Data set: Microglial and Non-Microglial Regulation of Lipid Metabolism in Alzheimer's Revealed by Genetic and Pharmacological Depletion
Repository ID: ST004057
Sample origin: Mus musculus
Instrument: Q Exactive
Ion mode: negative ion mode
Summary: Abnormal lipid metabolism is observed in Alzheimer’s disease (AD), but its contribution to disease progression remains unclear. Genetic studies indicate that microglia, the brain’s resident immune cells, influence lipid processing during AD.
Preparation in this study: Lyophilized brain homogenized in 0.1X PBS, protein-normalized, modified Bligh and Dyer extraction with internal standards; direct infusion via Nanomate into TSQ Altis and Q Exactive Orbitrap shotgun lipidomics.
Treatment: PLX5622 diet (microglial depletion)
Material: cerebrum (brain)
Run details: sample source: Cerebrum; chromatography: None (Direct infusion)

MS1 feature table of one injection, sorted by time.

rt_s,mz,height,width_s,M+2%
105,793.499,1.2e4,11,-
105,781.517,9.2e3,4,-
107,668.961,1.3e4,20,-
107,789.475,1.3e4,15,-
107,803.518,1.0e4,3,-
107,703.516,1.0e4,4,-
107,842.503,1.5e4,25,-
107,943.800,1.5e4,18,-
107,777.509,1.4e4,9,-
107,977.784,1.3e4,10,-
107,908.923,1.2e4,4,-
107,617.076,1.2e4,13,-
107,775.933,1.1e4,5,-
107,712.368,9.6e3,5,-
107,822.999,9.0e3,5,-
107,721.962,8.9e3,5,-
108,986.931,1.8e4,6,-
108,808.568,1.6e4,5,-
108,711.977,1.3e4,8,-
108,830.589,1.3e4,4,-
108,640.263,1.1e4,3,-
108,900.857,1.1e4,12,-
108,661.544,1.1e4,4,-
108,841.532,1.1e4,5,-
108,794.967,1.0e4,18,-
108,653.383,8.5e3,8,-
108,591.182,1.6e4,10,-
108,782.532,1.1e4,7,-
108,639.297,1.0e4,5,-
108,917.852,9.3e3,3,-
110,834.564,1.6e4,4,-
110,886.938,1.3e4,30,-
110,613.091,7.5e3,4,-
110,580.961,1.6e4,17,-
110,565.330,1.1e4,4,-
111,723.052,1.5e4,6,-
111,709.036,1.4e4,29,-
111,834.567,1.4e4,7,-
111,659.536,8.8e3,4,-
112,843.592,1.6e4,6,-
